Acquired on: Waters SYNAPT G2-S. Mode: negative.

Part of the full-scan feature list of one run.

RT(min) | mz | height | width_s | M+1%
12.57 | 560.796 | 2.3e2 | 84 | -
12.57 | 136.863 | 1.2e2 | 40 | -
12.65 | 250.144 | 3.7e2 | 80 | -
12.65 | 250.964 | 3.7e2 | 80 | -
12.65 | 212.911 | 3.4e2 | 89 | -
12.65 | 409.308 | 2.1e2 | 31 | -
12.65 | 485.870 | 2.0e2 | 31 | -
12.65 | 721.787 | 1.2e2 | 28 | -
12.65 | 818.778 | 1.1e2 | 28 | -
12.71 | 213.015 | 6.8e2 | 120 | -
12.71 | 740.835 | 4.3e2 | 25 | -
12.71 | 794.710 | 4.2e2 | 51 | -
12.71 | 801.761 | 2.8e2 | 28 | -
12.71 | 213.037 | 2.8e2 | 76 | -
12.71 | 491.358 | 2.4e2 | 48 | -
12.71 | 728.719 | 2.3e2 | 36 | -
12.71 | 244.975 | 2.0e2 | 64 | -
12.79 | 128.960 | 5.9e2 | 48 | -
12.79 | 271.065 | 3.6e2 | 64 | -
12.79 | 324.890 | 3.5e2 | 48 | -
12.79 | 584.790 | 2.0e2 | 33 | -
12.79 | 602.779 | 1.9e2 | 36 | -
12.85 | 321.173 | 1.8e3 | 31 | -
12.85 | 254.905 | 4.7e2 | 44 | -
12.85 | 690.821 | 2.3e2 | 44 | -
12.85 | 798.796 | 2.2e2 | 23 | -
12.85 | 144.045 | 2.0e2 | 76 | -
12.90 | 292.985 | 4.5e2 | 28 | -
12.90 | 389.160 | 3.0e2 | 31 | -
12.90 | 165.041 | 2.4e2 | 52 | -
12.90 | 518.818 | 1.8e2 | 40 | -
12.98 | 712.744 | 2.7e2 | 56 | -
12.98 | 780.748 | 2.5e2 | 44 | -
12.98 | 137.024 | 2.2e2 | 51 | -
13.04 | 322.176 | 3.7e2 | 31 | -
13.12 | 157.012 | 6.3e2 | 108 | -
13.12 | 187.098 | 4.0e2 | 23 | -
13.12 | 448.829 | 3.4e2 | 40 | -
13.12 | 349.911 | 2.7e2 | 28 | -
13.12 | 237.945 | 2.6e2 | 140 | -
